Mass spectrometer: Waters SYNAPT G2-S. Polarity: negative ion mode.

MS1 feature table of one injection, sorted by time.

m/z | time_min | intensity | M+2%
395.096 | 2.63 | 6.9e2 | -
180.039 | 2.63 | 3.6e2 | -
395.030 | 2.63 | 3.0e2 | -
590.284 | 2.65 | 2.0e3 | -
431.192 | 2.65 | 1.4e3 | -
225.077 | 2.65 | 1.4e3 | -
565.122 | 2.65 | 1.2e3 | -
477.105 | 2.65 | 1.2e3 | -
309.101 | 2.65 | 1.2e3 | -
199.098 | 2.65 | 8.8e2 | -
695.183 | 2.65 | 5.3e2 | -
299.149 | 2.65 | 5.1e2 | -
445.207 | 2.65 | 4.7e2 | -
153.091 | 2.65 | 3.2e2 | -
397.151 | 2.67 | 4.2e3 | -
228.125 | 2.67 | 2.5e3 | -
419.136 | 2.67 | 2.0e3 | -
378.159 | 2.67 | 1.8e3 | -
525.163 | 2.67 | 1.6e3 | -
355.104 | 2.67 | 1.5e3 | -
141.056 | 2.67 | 1.3e3 | -
187.007 | 2.67 | 1.1e3 | -
181.087 | 2.67 | 9.5e2 | -
283.120 | 2.67 | 7.8e2 | -
277.117 | 2.67 | 7.3e2 | -
225.089 | 2.67 | 6.6e2 | -
143.071 | 2.67 | 5.9e2 | -
237.088 | 2.67 | 5.1e2 | -
324.059 | 2.67 | 4.5e2 | -
449.118 | 2.67 | 4.4e2 | -
218.112 | 2.67 | 2.6e2 | -
215.093 | 2.68 | 3.9e3 | -
665.174 | 2.68 | 3.0e3 | -
325.093 | 2.68 | 2.5e3 | -
171.102 | 2.68 | 2.4e3 | -
333.156 | 2.68 | 2.2e3 | -
187.098 | 2.68 | 1.6e3 | -
245.140 | 2.68 | 9.0e2 | -
289.087 | 2.68 | 6.0e2 | -
402.044 | 2.68 | 5.6e2 | -
509.042 | 2.68 | 5.4e2 | -
237.075 | 2.68 | 5.1e2 | -
380.171 | 2.68 | 4.9e2 | -
275.114 | 2.68 | 4.9e2 | -
354.038 | 2.68 | 4.9e2 | -
252.979 | 2.68 | 4.6e2 | -
289.003 | 2.68 | 3.4e2 | -
350.128 | 2.68 | 3.0e2 | -
277.156 | 2.68 | 3.0e2 | -
425.182 | 2.68 | 2.7e2 | -
365.086 | 2.70 | 3.7e3 | -
379.198 | 2.70 | 2.4e3 | -
404.195 | 2.70 | 2.3e3 | -
145.066 | 2.70 | 1.6e3 | -
609.184 | 2.70 | 1.5e3 | -
127.076 | 2.70 | 1.4e3 | -
358.097 | 2.70 | 8.0e2 | -
273.171 | 2.70 | 5.9e2 | -
145.087 | 2.70 | 4.6e2 | -
381.119 | 2.70 | 2.8e2 | -
425.110 | 2.70 | 2.7e2 | -
371.136 | 2.72 | 4.6e3 | -
477.178 | 2.72 | 1.6e3 | -
291.136 | 2.72 | 1.3e3 | -
231.124 | 2.72 | 9.4e2 | -
204.067 | 2.72 | 8.2e2 | -
176.029 | 2.72 | 4.1e2 | -
357.119 | 2.72 | 4.0e2 | -
230.013 | 2.72 | 3.1e2 | -
527.053 | 2.72 | 3.0e2 | -
334.133 | 2.74 | 4.5e3 | -
359.135 | 2.74 | 3.5e3 | -
306.139 | 2.74 | 3.2e3 | -
418.209 | 2.74 | 3.1e3 | -
164.071 | 2.74 | 2.2e3 | -
162.023 | 2.74 | 2.2e3 | -
385.113 | 2.74 | 1.6e3 | -
257.139 | 2.74 | 9.8e2 | -
395.136 | 2.74 | 8.2e2 | -
411.162 | 2.74 | 7.9e2 | -
242.013 | 2.74 | 7.6e2 | -
461.240 | 2.74 | 3.6e2 | -
233.971 | 2.74 | 3.2e2 | -
111.081 | 2.75 | 2.2e3 | -
266.104 | 2.75 | 2.0e3 | -
320.118 | 2.75 | 1.8e3 | -
256.119 | 2.75 | 1.7e3 | -
341.124 | 2.75 | 1.1e3 | -
282.135 | 2.75 | 1.1e3 | -
429.214 | 2.75 | 1.0e3 | -
215.129 | 2.75 | 9.8e2 | -
374.140 | 2.75 | 7.9e2 | -
197.082 | 2.75 | 7.8e2 | -
513.015 | 2.75 | 5.3e2 | -
447.225 | 2.75 | 5.2e2 | -
540.207 | 2.75 | 3.7e2 | -
269.140 | 2.75 | 3.6e2 | -
307.140 | 2.78 | 2.4e3 | -
192.066 | 2.78 | 1.1e3 | -
137.024 | 2.78 | 1.1e3 | -
